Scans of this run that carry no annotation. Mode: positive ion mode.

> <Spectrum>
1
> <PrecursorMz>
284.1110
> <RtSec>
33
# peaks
84.9603 : 72
120.0824 : 84
121.0648 : 117
125.0663 : 40
138.0248 : 118
143.0319 : 52
147.0941 : 41
155.0010 : 41
156.0333 : 87
174.0392 : 42
184.0281 : 267
185.0397 : 84
194.0794 : 281
202.0404 : 57
248.0963 : 41
266.1364 : 51
266.1855 : 40
284.1108 : 999
END

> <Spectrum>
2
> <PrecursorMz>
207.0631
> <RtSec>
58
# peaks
91.0541 : 114
103.0551 : 75
115.0548 : 216
116.0522 : 56
117.0582 : 140
118.0657 : 999
130.0651 : 137
132.0809 : 119
133.0839 : 65
142.0659 : 166
143.0736 : 348
144.0803 : 299
145.0846 : 137
146.0599 : 519
147.0635 : 107
159.0925 : 45
170.0615 : 125
188.0712 : 67
END

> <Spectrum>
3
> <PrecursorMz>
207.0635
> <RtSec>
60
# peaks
91.0553 : 141
115.0539 : 144
117.0580 : 196
118.0654 : 999
119.0686 : 135
127.0533 : 44
130.0650 : 220
132.0811 : 269
142.0644 : 185
143.0729 : 398
144.0801 : 369
145.0834 : 64
146.0599 : 603
147.0610 : 123
159.0921 : 100
160.0947 : 57
170.0606 : 93
188.0713 : 94
END

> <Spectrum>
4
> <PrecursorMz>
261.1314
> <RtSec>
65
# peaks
85.0657 : 18
91.0305 : 26
100.0368 : 42
107.0862 : 45
109.0418 : 20
118.0455 : 35
125.0957 : 35
127.0497 : 20
135.0592 : 39
143.1082 : 32
155.0393 : 35
162.0806 : 100
171.0866 : 272
180.0908 : 75
181.0548 : 159
199.0650 : 140
217.0748 : 71
261.1313 : 999
END

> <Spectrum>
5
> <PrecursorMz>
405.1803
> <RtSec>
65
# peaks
137.0311 : 26
181.0538 : 690
182.0546 : 79
183.0992 : 35
199.0643 : 999
200.0698 : 71
217.0760 : 508
218.0812 : 28
227.0586 : 367
228.0640 : 56
235.0891 : 41
243.1195 : 36
245.0701 : 951
246.0741 : 86
263.0794 : 106
323.1517 : 32
341.1614 : 64
403.2047 : 27
END

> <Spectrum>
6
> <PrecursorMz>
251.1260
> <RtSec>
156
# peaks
137.0696 : 36
192.0796 : 40
216.1392 : 158
234.1459 : 71
251.1267 : 999
END

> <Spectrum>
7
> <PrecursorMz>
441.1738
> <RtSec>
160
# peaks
140.0689 : 46
204.0795 : 58
223.0300 : 52
233.0781 : 124
251.1263 : 55
255.1437 : 54
285.1244 : 55
423.2478 : 55
425.2001 : 46
439.2024 : 67
441.1731 : 999
END

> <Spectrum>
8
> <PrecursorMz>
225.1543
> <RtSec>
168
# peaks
95.0604 : 73
96.0690 : 238
109.0763 : 143
110.0836 : 27
122.0822 : 23
136.1011 : 35
151.1238 : 33
165.1382 : 23
179.1543 : 274
180.1585 : 55
207.1494 : 999
208.1524 : 81
209.1625 : 30
END

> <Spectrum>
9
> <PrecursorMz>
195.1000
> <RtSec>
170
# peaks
91.0551 : 100
93.0697 : 62
101.0166 : 39
103.0553 : 490
104.0583 : 41
107.0496 : 165
118.0657 : 41
119.0715 : 55
120.0819 : 999
121.0854 : 76
135.0446 : 180
136.0497 : 57
148.0743 : 55
END

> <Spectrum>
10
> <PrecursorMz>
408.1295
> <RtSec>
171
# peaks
106.0284 : 366
121.0863 : 226
124.0407 : 999
179.0336 : 264
181.0520 : 589
237.1616 : 390
275.1078 : 228
283.1516 : 226
305.1542 : 223
363.1634 : 899
391.1900 : 422
405.2036 : 269
406.1927 : 302
END

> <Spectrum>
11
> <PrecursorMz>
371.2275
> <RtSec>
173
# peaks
89.0597 : 999
90.0640 : 62
133.0863 : 571
134.0884 : 74
154.0749 : 45
177.1128 : 146
193.1334 : 50
235.1464 : 55
277.1540 : 67
295.1732 : 41
307.1632 : 207
325.1801 : 87
351.1964 : 45
353.2066 : 256
354.2084 : 46
355.2171 : 66
369.1521 : 43
369.1929 : 124
END

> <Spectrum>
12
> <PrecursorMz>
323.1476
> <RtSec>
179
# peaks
107.0828 : 35
139.0865 : 34
147.0915 : 33
148.0790 : 43
159.0336 : 39
171.1171 : 34
181.0515 : 42
181.0997 : 44
183.0978 : 33
219.0779 : 35
233.1690 : 37
261.0891 : 41
304.1563 : 33
305.1366 : 150
307.1448 : 47
307.1931 : 42
321.1344 : 74
323.1463 : 999
END

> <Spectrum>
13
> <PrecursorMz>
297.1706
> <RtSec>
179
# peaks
99.0448 : 44
121.0649 : 33
150.0921 : 41
183.1136 : 37
200.1081 : 42
202.1092 : 42
205.1710 : 62
233.1658 : 90
234.1720 : 34
235.1360 : 45
251.1771 : 60
261.1609 : 99
262.1605 : 36
279.1674 : 138
295.1163 : 44
295.1552 : 50
295.1988 : 45
297.1687 : 999
END

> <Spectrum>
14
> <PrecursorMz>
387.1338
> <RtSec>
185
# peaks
107.0508 : 28
139.0067 : 49
140.0761 : 30
165.0857 : 28
175.0307 : 32
195.0330 : 514
196.0374 : 52
211.0028 : 31
213.0439 : 999
213.1099 : 46
214.0466 : 107
231.0551 : 738
232.0582 : 52
247.0269 : 33
249.0671 : 154
367.1732 : 31
367.2128 : 47
385.2203 : 81
END

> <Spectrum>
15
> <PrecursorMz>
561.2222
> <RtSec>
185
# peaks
167.0708 : 308
213.0446 : 848
217.0872 : 164
231.0546 : 999
231.1043 : 127
232.0591 : 88
247.0970 : 71
249.0675 : 315
283.1520 : 86
289.0598 : 63
307.1152 : 104
309.1326 : 160
337.1050 : 190
383.1483 : 97
385.1618 : 103
387.1334 : 965
388.1381 : 116
389.1478 : 130
END

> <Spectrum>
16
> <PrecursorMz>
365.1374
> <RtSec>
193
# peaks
108.0844 : 234
121.0304 : 274
181.0520 : 291
190.0807 : 217
192.1377 : 227
207.1159 : 210
235.0995 : 296
261.1637 : 451
267.1547 : 353
302.1719 : 551
305.1445 : 355
320.1847 : 463
347.1953 : 401
349.1634 : 579
349.2163 : 999
351.2203 : 300
363.1371 : 262
363.1904 : 625
END

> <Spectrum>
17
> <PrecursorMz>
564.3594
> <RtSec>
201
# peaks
123.0437 : 175
133.0862 : 251
151.0396 : 161
247.1339 : 373
249.1136 : 274
267.1572 : 342
275.1274 : 629
285.0771 : 136
293.1387 : 999
294.1441 : 210
303.0887 : 613
305.1404 : 169
307.1519 : 182
321.1306 : 210
323.1460 : 758
337.1034 : 222
409.1579 : 138
445.1870 : 255
END

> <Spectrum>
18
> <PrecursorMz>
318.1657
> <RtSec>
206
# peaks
133.0865 : 67
142.0641 : 63
149.0595 : 91
150.0640 : 143
152.0719 : 60
158.0994 : 66
168.1394 : 81
181.0524 : 144
196.1335 : 74
210.1476 : 63
220.1055 : 60
252.1958 : 701
253.2017 : 130
270.2061 : 999
271.2132 : 82
283.1181 : 69
301.1331 : 66
316.1607 : 59
END

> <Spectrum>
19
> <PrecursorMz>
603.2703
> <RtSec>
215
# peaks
209.0501 : 38
227.0601 : 618
228.0638 : 60
233.0776 : 32
245.0712 : 567
246.0746 : 51
263.0816 : 295
264.0833 : 24
395.2048 : 49
415.1654 : 999
416.1683 : 199
417.1689 : 40
END

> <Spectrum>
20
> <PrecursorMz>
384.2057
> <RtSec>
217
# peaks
97.0658 : 210
105.0709 : 247
121.0649 : 337
123.0530 : 222
135.0856 : 285
136.0772 : 321
166.0892 : 226
191.1543 : 198
319.2207 : 193
336.2227 : 250
365.1956 : 507
365.2392 : 382
366.2011 : 198
366.2444 : 323
367.2628 : 214
381.2283 : 507
382.2303 : 822
384.2059 : 999
END

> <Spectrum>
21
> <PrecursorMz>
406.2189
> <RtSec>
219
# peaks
89.0626 : 23
95.0499 : 21
123.0824 : 25
141.0902 : 23
149.0607 : 20
180.1025 : 20
181.0515 : 22
189.0471 : 22
233.0701 : 25
234.0882 : 33
277.1026 : 28
293.1386 : 22
389.1947 : 47
391.2108 : 62
403.2148 : 52
403.7164 : 49
404.2150 : 35
406.2185 : 999
END

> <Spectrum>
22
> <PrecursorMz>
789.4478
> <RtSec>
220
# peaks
151.0403 : 11
269.1528 : 10
279.1602 : 11
281.1000 : 9
307.1515 : 10
309.1350 : 9
318.1707 : 10
377.1576 : 10
377.1886 : 9
381.1995 : 13
451.2291 : 11
459.1299 : 10
531.2179 : 14
787.4127 : 19
789.4474 : 999
END

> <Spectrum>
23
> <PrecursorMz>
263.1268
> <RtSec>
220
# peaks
79.0555 : 138
97.0658 : 222
99.0811 : 190
105.0715 : 108
119.0861 : 117
121.0656 : 158
123.0790 : 101
132.0813 : 999
133.0838 : 154
146.0959 : 710
147.1074 : 125
157.1023 : 120
159.1177 : 123
165.1367 : 100
183.1377 : 102
184.0996 : 94
244.1692 : 303
263.1266 : 458
END

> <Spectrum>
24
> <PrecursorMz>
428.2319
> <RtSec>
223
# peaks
89.0616 : 25
119.0848 : 23
123.0807 : 33
133.0848 : 23
136.0636 : 29
151.0379 : 21
209.1173 : 26
232.0715 : 129
233.0719 : 41
251.0828 : 23
285.1805 : 23
381.2059 : 21
407.2015 : 22
425.2222 : 74
425.2548 : 106
425.7276 : 33
426.2258 : 46
428.2303 : 999
END

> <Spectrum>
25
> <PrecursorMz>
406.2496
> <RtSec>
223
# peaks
86.0979 : 432
89.0605 : 999
133.0860 : 625
137.0606 : 505
151.0377 : 447
181.0500 : 802
205.0572 : 447
205.1309 : 543
225.1479 : 475
228.1439 : 509
240.1390 : 456
254.1205 : 495
363.1748 : 437
387.1772 : 451
389.1931 : 586
390.2295 : 495
391.2062 : 548
404.2542 : 711
END

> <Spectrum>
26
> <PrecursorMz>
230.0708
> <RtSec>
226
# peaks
77.0395 : 105
100.9897 : 55
105.0345 : 801
106.0372 : 90
117.0019 : 65
145.0166 : 111
147.9838 : 88
149.0600 : 436
150.0645 : 36
160.9919 : 999
161.9967 : 92
165.9939 : 46
179.0021 : 575
179.9734 : 30
180.0074 : 57
184.0054 : 29
197.0121 : 205
215.0229 : 114
END

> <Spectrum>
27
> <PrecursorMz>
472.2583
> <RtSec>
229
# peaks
123.0436 : 80
163.1139 : 60
165.0555 : 48
209.1192 : 60
233.0793 : 269
261.1102 : 163
263.1285 : 92
264.1287 : 45
265.1438 : 129
267.1190 : 80
283.0909 : 71
311.1465 : 52
331.1679 : 56
451.2719 : 53
469.2466 : 210
469.2804 : 343
470.2800 : 161
472.2597 : 999
END

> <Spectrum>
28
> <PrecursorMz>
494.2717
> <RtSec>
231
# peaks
89.0578 : 16
151.1098 : 15
221.0859 : 16
223.1326 : 19
233.0742 : 21
251.1638 : 28
265.1396 : 21
281.1372 : 16
281.1733 : 24
283.1532 : 23
293.1414 : 19
295.1505 : 22
295.1855 : 14
475.2649 : 15
491.2641 : 85
492.2771 : 41
492.3409 : 20
494.2707 : 999
END

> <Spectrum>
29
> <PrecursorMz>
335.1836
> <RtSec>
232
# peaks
109.0647 : 36
147.0936 : 31
149.0574 : 25
150.0592 : 31
221.0803 : 393
222.0863 : 32
231.0613 : 26
235.0967 : 78
251.1243 : 28
263.0911 : 60
279.1238 : 44
315.2022 : 28
318.2058 : 49
319.1854 : 41
333.1279 : 39
333.1657 : 94
333.2148 : 36
335.1834 : 999
END

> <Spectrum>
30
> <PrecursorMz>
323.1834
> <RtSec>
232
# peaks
119.0854 : 60
122.0646 : 68
135.0817 : 108
157.1036 : 55
179.1054 : 56
183.1180 : 54
205.1299 : 60
207.0976 : 89
231.1491 : 55
239.0617 : 96
265.1428 : 67
277.1907 : 57
278.1756 : 98
306.2103 : 65
307.2028 : 68
321.1679 : 782
321.2169 : 115
323.1827 : 999
END

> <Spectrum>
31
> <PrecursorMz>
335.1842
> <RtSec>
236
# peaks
105.0372 : 16
107.0508 : 54
109.0650 : 17
133.0699 : 14
160.9917 : 22
165.0948 : 15
178.0648 : 14
179.0035 : 26
189.0211 : 15
205.0544 : 14
207.0346 : 23
235.0946 : 17
237.0781 : 14
265.1430 : 20
318.2098 : 14
333.1331 : 12
333.1693 : 90
335.1844 : 999
END

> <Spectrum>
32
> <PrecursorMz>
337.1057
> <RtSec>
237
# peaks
79.0547 : 35
95.0887 : 50
107.0485 : 91
123.0434 : 36
125.0999 : 33
150.0936 : 49
158.0967 : 40
160.9912 : 30
189.0220 : 109
203.1137 : 31
207.0326 : 82
222.1482 : 39
267.1620 : 48
293.1864 : 38
317.1761 : 51
319.2330 : 31
335.1827 : 999
337.1050 : 151
END

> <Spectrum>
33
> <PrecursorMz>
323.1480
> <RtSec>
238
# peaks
125.0610 : 130
165.1162 : 208
176.1090 : 108
190.1216 : 111
191.1079 : 112
207.1016 : 127
209.1141 : 166
225.1070 : 136
263.1266 : 99
288.1952 : 256
289.1948 : 90
305.1770 : 102
305.2281 : 93
306.2071 : 525
307.2394 : 211
321.1679 : 999
321.2204 : 133
323.1502 : 653
END

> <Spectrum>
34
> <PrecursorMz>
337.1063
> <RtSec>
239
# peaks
109.0634 : 69
121.0656 : 74
133.0683 : 66
145.1064 : 58
149.0974 : 53
164.1292 : 58
239.0366 : 135
241.0765 : 78
251.1408 : 53
257.0447 : 88
259.0849 : 51
279.1699 : 58
319.1923 : 55
321.1820 : 59
335.1483 : 231
335.1831 : 999
335.2361 : 72
337.1062 : 270
END

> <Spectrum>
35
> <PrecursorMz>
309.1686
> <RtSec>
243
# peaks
107.0502 : 95
109.1012 : 45
131.0496 : 164
133.0662 : 41
138.1287 : 308
150.1279 : 38
173.0964 : 58
178.1232 : 38
264.2325 : 94
265.1796 : 70
267.2075 : 52
274.2199 : 72
282.2439 : 41
292.2283 : 999
293.1732 : 63
293.2321 : 196
307.1505 : 37
309.1685 : 857
END

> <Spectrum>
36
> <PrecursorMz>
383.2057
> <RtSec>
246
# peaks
81.0716 : 47
93.0698 : 45
107.0844 : 45
119.0850 : 51
123.0423 : 279
167.0659 : 80
207.1476 : 45
211.1390 : 43
217.0158 : 43
323.1852 : 72
337.1997 : 63
363.2196 : 71
364.2275 : 45
365.1936 : 44
381.1894 : 218
381.2252 : 999
381.2729 : 103
383.2051 : 322
END

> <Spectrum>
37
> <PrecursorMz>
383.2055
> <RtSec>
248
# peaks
93.0717 : 75
105.0715 : 81
107.0892 : 89
123.0431 : 197
123.0836 : 80
145.1021 : 75
147.0804 : 70
167.0660 : 83
209.1176 : 70
227.1243 : 75
299.1332 : 79
321.1626 : 67
363.2186 : 134
364.1980 : 79
381.1945 : 515
381.2263 : 999
381.2751 : 358
383.2060 : 340
END

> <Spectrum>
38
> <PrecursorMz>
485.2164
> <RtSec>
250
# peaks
107.0483 : 55
125.0582 : 55
139.0757 : 103
143.1049 : 51
159.1165 : 57
209.1210 : 56
249.1548 : 50
261.1063 : 57
261.1622 : 52
267.1201 : 136
335.2204 : 54
451.2384 : 50
468.2768 : 51
469.2757 : 52
482.2811 : 86
483.2642 : 277
483.3433 : 56
485.2143 : 999
END

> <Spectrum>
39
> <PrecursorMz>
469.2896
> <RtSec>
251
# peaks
123.0560 : 294
139.0497 : 61
141.0669 : 248
167.0717 : 57
223.1317 : 61
227.0921 : 65
251.0898 : 51
351.1805 : 79
409.2219 : 71
449.2538 : 127
449.3014 : 70
450.2629 : 72
451.2802 : 129
452.2747 : 52
466.2551 : 98
467.2666 : 730
467.3076 : 310
469.2901 : 999
END

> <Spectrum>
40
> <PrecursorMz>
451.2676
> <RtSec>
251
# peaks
125.0974 : 41
141.0672 : 54
215.1271 : 50
249.1454 : 46
251.1266 : 79
307.1488 : 54
335.1472 : 130
335.1858 : 69
336.1521 : 48
351.1852 : 39
393.1890 : 41
433.2623 : 108
435.2767 : 103
448.2293 : 46
448.2620 : 67
449.2173 : 343
449.2526 : 444
451.2667 : 999
END

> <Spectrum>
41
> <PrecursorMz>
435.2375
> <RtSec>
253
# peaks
125.0965 : 30
151.1125 : 22
161.0936 : 20
191.1049 : 21
250.1568 : 61
268.1663 : 24
317.1702 : 20
363.2145 : 22
375.1818 : 31
417.2214 : 60
419.2025 : 26
419.2404 : 36
420.2402 : 20
432.2388 : 33
432.2811 : 28
433.2234 : 228
433.2522 : 154
435.2379 : 999
END

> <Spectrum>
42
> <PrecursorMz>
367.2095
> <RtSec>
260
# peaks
91.0536 : 50
123.0423 : 72
123.0815 : 51
131.0839 : 53
151.1123 : 45
163.0748 : 53
195.1026 : 67
209.1162 : 45
249.1552 : 44
259.1372 : 53
267.1581 : 47
307.1914 : 110
349.1991 : 141
350.1995 : 44
365.1351 : 148
365.1959 : 420
365.2318 : 290
367.2102 : 999
END

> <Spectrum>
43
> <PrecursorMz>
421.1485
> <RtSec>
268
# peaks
105.0715 : 42
107.0857 : 32
125.0603 : 38
139.1130 : 32
149.0975 : 33
167.0732 : 33
203.1081 : 35
235.0955 : 33
250.1467 : 45
280.1202 : 44
305.1362 : 53
335.1848 : 74
349.2042 : 38
359.2209 : 33
418.2304 : 37
419.2048 : 182
419.2409 : 441
421.1479 : 999
END

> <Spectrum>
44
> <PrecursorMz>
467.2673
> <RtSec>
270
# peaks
121.0402 : 217
121.0647 : 124
139.0493 : 270
227.1293 : 210
233.0818 : 187
233.1159 : 128
251.1269 : 999
252.1299 : 175
261.1122 : 638
265.1428 : 169
293.1365 : 193
351.1818 : 180
449.2650 : 387
464.2725 : 134
465.2102 : 161
465.2483 : 480
465.2798 : 558
467.2677 : 770
END

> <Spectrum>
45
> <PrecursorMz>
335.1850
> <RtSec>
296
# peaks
149.0606 : 32
173.0541 : 27
175.1165 : 43
190.1278 : 29
193.1220 : 35
211.0668 : 33
237.2396 : 27
273.1848 : 35
319.2774 : 71
333.1699 : 131
333.2057 : 216
333.2561 : 65
335.1841 : 999
END

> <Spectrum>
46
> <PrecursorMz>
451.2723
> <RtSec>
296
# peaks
95.0860 : 70
121.0413 : 142
121.0636 : 78
133.1039 : 94
137.0465 : 208
139.0511 : 660
139.1126 : 104
191.1077 : 95
193.1200 : 104
251.1284 : 139
333.2089 : 86
351.2140 : 124
433.2610 : 112
448.2391 : 98
448.2727 : 72
449.1760 : 166
449.2536 : 999
451.2759 : 891
END

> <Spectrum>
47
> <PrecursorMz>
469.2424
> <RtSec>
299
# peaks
121.1007 : 102
123.0423 : 138
125.0958 : 100
131.0890 : 98
133.0991 : 94
165.0894 : 143
209.1195 : 101
211.0658 : 126
211.0936 : 122
225.1097 : 92
261.1105 : 140
281.1372 : 111
466.2487 : 375
466.3365 : 111
467.2296 : 298
467.2681 : 474
467.3587 : 116
469.2424 : 999
END

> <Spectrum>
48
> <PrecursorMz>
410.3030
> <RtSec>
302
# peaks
95.0505 : 38
114.0671 : 999
115.0695 : 55
123.0839 : 41
135.1181 : 57
179.1457 : 65
196.2083 : 40
222.1530 : 57
242.2138 : 53
258.1704 : 248
277.2180 : 55
295.2266 : 194
296.2318 : 58
366.2612 : 46
391.3435 : 43
407.2480 : 55
408.2509 : 107
410.3016 : 187
END

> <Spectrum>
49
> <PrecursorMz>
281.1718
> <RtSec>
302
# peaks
91.0558 : 86
105.0349 : 137
107.0500 : 445
117.0707 : 238
123.0459 : 131
129.0704 : 143
130.0778 : 122
133.0662 : 312
145.0660 : 107
155.0886 : 96
165.0718 : 81
183.0804 : 92
199.0770 : 346
210.1868 : 150
211.0769 : 999
212.0815 : 211
213.0897 : 257
225.0926 : 192
END

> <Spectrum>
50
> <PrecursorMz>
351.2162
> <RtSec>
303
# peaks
93.0695 : 54
94.0681 : 33
107.0524 : 49
107.0854 : 33
109.0655 : 52
135.0839 : 35
145.1034 : 41
159.1174 : 44
165.0929 : 49
245.0740 : 38
282.2065 : 47
289.2625 : 77
317.2589 : 98
335.2216 : 56
335.2726 : 114
349.1622 : 41
349.1987 : 204
351.2161 : 999
END

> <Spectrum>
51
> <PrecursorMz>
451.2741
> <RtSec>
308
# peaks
121.0397 : 394
121.1013 : 73
147.1177 : 96
179.1433 : 68
229.0720 : 138
239.1311 : 82
335.1874 : 209
349.2876 : 120
351.2169 : 71
391.2472 : 66
393.2237 : 140
433.2705 : 547
434.2778 : 100
448.2428 : 96
449.1840 : 229
449.2541 : 813
449.3440 : 113
451.2720 : 999
END

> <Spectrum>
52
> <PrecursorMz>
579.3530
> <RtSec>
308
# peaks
193.1252 : 63
249.1449 : 66
267.1548 : 71
335.1891 : 74
337.1990 : 74
353.1959 : 56
363.2162 : 136
377.2375 : 62
437.2540 : 105
461.2502 : 121
463.2685 : 146
519.2984 : 155
520.2985 : 55
521.3085 : 123
576.3345 : 118
577.3360 : 971
577.3942 : 626
579.3533 : 999
END

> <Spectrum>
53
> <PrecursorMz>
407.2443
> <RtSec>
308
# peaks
93.0686 : 47
95.0878 : 69
97.0663 : 75
114.0672 : 999
125.0961 : 51
135.0805 : 62
139.0490 : 113
149.0614 : 55
295.2315 : 99
377.2357 : 57
389.3303 : 49
391.2918 : 50
392.2842 : 80
405.1899 : 128
405.2274 : 450
405.2641 : 384
405.3137 : 84
407.2423 : 689
END

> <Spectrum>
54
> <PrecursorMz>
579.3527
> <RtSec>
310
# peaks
267.1609 : 61
335.1853 : 64
361.1998 : 94
363.2157 : 210
405.2259 : 59
419.2477 : 82
421.2502 : 59
437.2515 : 134
439.2619 : 62
461.2559 : 134
463.2656 : 174
519.2979 : 139
520.2911 : 66
521.3131 : 113
576.3256 : 164
577.3367 : 854
577.3894 : 583
579.3508 : 999
END

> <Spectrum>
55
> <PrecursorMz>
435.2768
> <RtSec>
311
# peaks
113.0954 : 16
121.0407 : 46
121.1010 : 21
123.0565 : 20
133.1036 : 18
137.0469 : 13
139.0515 : 249
140.0538 : 16
249.1482 : 17
265.1488 : 14
335.1850 : 30
398.2962 : 11
415.2541 : 15
417.2686 : 34
432.3122 : 12
433.2240 : 53
433.2585 : 131
435.2749 : 999
END

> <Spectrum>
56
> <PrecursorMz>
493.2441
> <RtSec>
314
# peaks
107.0856 : 34
121.1026 : 27
127.1112 : 26
149.0983 : 49
163.1118 : 37
167.0718 : 34
177.0929 : 29
199.1144 : 34
249.1103 : 64
375.2173 : 29
473.2702 : 30
477.3723 : 47
490.2525 : 40
490.2888 : 49
490.3465 : 75
491.2686 : 195
491.3015 : 286
493.2429 : 999
END

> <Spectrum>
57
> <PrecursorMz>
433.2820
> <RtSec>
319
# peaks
83.0867 : 51
111.0810 : 53
121.0411 : 135
137.0470 : 375
138.0489 : 27
139.0512 : 999
140.0552 : 57
149.1332 : 24
157.0866 : 42
279.2350 : 23
417.2772 : 155
418.2792 : 28
431.2455 : 29
END

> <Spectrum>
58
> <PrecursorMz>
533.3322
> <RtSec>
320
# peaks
125.0974 : 293
149.0927 : 203
157.0862 : 340
171.1039 : 216
245.1372 : 196
251.1276 : 240
261.1127 : 213
309.1693 : 314
333.1673 : 239
335.1841 : 368
373.2180 : 311
393.2208 : 438
417.2238 : 278
419.2399 : 294
530.3235 : 234
530.3511 : 294
531.2980 : 999
531.3561 : 982
END

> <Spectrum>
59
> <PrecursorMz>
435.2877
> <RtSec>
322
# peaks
121.0409 : 176
121.0666 : 55
121.1044 : 71
122.0432 : 60
123.0543 : 60
136.0631 : 423
137.0462 : 509
139.0509 : 999
140.0554 : 139
141.1294 : 68
145.1030 : 64
217.0862 : 93
269.1399 : 51
349.1686 : 49
415.2703 : 63
417.2830 : 99
432.2978 : 108
433.2583 : 502
END

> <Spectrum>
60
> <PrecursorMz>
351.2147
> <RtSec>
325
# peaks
81.0696 : 59
95.0857 : 150
105.0722 : 65
125.0638 : 80
137.0996 : 63
145.1028 : 69
172.0755 : 85
190.0855 : 71
227.0641 : 68
262.2258 : 83
317.1831 : 83
333.2935 : 123
335.1931 : 272
336.1940 : 90
336.2536 : 62
349.2004 : 316
349.2949 : 250
351.2150 : 999
END

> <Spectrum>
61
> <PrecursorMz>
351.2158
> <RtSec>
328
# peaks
81.0689 : 65
135.0846 : 75
144.0859 : 52
182.1549 : 65
220.1788 : 52
225.1270 : 55
237.1095 : 57
291.1955 : 209
330.2865 : 71
333.1995 : 52
349.1987 : 290
349.2390 : 160
349.2881 : 117
351.2167 : 999
END

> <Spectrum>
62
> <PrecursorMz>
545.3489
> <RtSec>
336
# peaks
125.0949 : 80
227.1328 : 86
248.1059 : 105
291.1571 : 60
295.1494 : 59
319.1937 : 59
329.2089 : 155
345.2074 : 129
413.2778 : 73
429.2646 : 117
443.2783 : 68
513.3225 : 238
514.3252 : 93
527.3323 : 79
529.3548 : 76
542.3385 : 70
543.3337 : 430
545.3514 : 999
END

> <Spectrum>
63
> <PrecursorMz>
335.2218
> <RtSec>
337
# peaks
93.0692 : 90
123.0404 : 74
135.0819 : 52
171.0337 : 63
205.0849 : 55
223.0931 : 76
319.2213 : 94
333.2054 : 213
335.2196 : 999
END

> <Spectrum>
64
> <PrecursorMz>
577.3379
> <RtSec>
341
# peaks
125.0973 : 194
193.1206 : 142
227.1290 : 130
261.1127 : 147
319.1898 : 157
335.2188 : 124
337.2005 : 147
361.2048 : 174
363.2176 : 418
397.3119 : 439
398.3150 : 117
419.2399 : 156
437.2520 : 149
461.2562 : 217
463.2683 : 128
575.3227 : 589
575.3654 : 515
577.3388 : 999
END

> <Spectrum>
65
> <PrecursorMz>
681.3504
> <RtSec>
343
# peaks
184.0757 : 87
227.1316 : 84
267.1211 : 55
267.1589 : 51
337.2397 : 86
365.1389 : 102
437.1965 : 979
438.1998 : 290
439.2036 : 72
453.1736 : 54
459.1935 : 37
493.2419 : 60
647.3072 : 102
678.3999 : 75
678.4512 : 168
679.3828 : 146
679.4622 : 999
681.3467 : 450
END

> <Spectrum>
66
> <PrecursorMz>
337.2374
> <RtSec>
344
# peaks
97.0286 : 52
109.1016 : 84
138.0924 : 49
147.1179 : 67
149.0965 : 67
166.1259 : 52
181.0874 : 48
222.1864 : 69
262.1794 : 49
277.2669 : 75
291.2784 : 133
321.2920 : 102
335.2202 : 541
337.2357 : 999
END

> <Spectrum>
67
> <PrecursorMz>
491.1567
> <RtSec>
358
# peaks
105.0346 : 615
106.0381 : 50
149.0610 : 926
150.0647 : 104
160.9925 : 193
179.0033 : 117
184.0748 : 149
197.0134 : 78
249.0453 : 120
267.0564 : 109
327.0565 : 45
334.0984 : 999
335.1013 : 97
371.0829 : 259
372.0869 : 51
389.0934 : 59
475.1099 : 617
476.1141 : 186
END

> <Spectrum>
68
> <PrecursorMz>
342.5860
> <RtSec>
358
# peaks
81.0333 : 44
105.0350 : 999
106.0378 : 126
149.0612 : 809
150.0646 : 72
163.0754 : 170
177.0016 : 45
182.9742 : 58
194.9752 : 94
196.9547 : 101
204.9729 : 60
220.9892 : 83
239.0024 : 122
240.0085 : 46
265.0183 : 161
283.0284 : 77
337.2046 : 44
340.2532 : 120
END

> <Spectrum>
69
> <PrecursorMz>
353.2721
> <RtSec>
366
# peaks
81.0706 : 25
95.0874 : 22
135.1185 : 26
233.0795 : 999
234.0849 : 93
261.2218 : 20
296.2612 : 26
319.1991 : 26
325.2091 : 23
335.3115 : 40
337.2075 : 174
351.2509 : 24
END

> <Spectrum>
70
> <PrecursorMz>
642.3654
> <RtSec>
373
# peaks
81.0709 : 22
135.1179 : 26
149.1337 : 25
188.0937 : 65
220.0382 : 126
265.2555 : 30
268.0607 : 41
286.0689 : 21
304.0808 : 27
330.2080 : 39
337.1071 : 23
339.2923 : 999
340.2953 : 234
341.3018 : 33
357.1461 : 23
558.3184 : 24
639.3826 : 22
END

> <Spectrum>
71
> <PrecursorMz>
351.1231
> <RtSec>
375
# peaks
151.0082 : 43
207.0986 : 66
225.1536 : 63
255.1772 : 41
277.0175 : 45
293.1792 : 49
311.1923 : 62
329.2161 : 42
349.2068 : 48
351.1235 : 999
END

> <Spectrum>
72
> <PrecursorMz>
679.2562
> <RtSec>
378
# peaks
179.1103 : 45
193.1217 : 47
281.1362 : 78
327.1693 : 62
337.1086 : 184
337.2403 : 55
351.1233 : 999
351.2274 : 47
352.1242 : 155
353.2273 : 55
357.1450 : 62
365.1378 : 206
366.1493 : 76
435.2690 : 55
493.2769 : 54
676.3547 : 47
676.4233 : 83
677.4412 : 370
END

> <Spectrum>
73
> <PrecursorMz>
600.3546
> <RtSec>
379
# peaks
122.0616 : 353
134.0626 : 69
140.0729 : 194
152.0718 : 289
170.0819 : 103
188.0933 : 894
206.1041 : 144
220.0387 : 370
276.0639 : 267
357.1501 : 250
498.2961 : 66
516.3129 : 999
517.3172 : 268
518.3229 : 166
546.3204 : 75
564.3307 : 73
597.3452 : 75
598.3563 : 70
END

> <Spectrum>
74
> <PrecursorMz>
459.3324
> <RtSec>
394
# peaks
313.1664 : 27
457.2810 : 999
459.3330 : 645
END

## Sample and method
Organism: Homo sapiens
Acquired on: maXis
Study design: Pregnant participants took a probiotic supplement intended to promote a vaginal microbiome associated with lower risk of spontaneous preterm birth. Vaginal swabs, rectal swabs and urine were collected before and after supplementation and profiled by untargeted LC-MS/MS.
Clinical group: pregnant
Method: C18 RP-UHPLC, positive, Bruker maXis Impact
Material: rectal swab
Treatment: before probiotic supplement
Study: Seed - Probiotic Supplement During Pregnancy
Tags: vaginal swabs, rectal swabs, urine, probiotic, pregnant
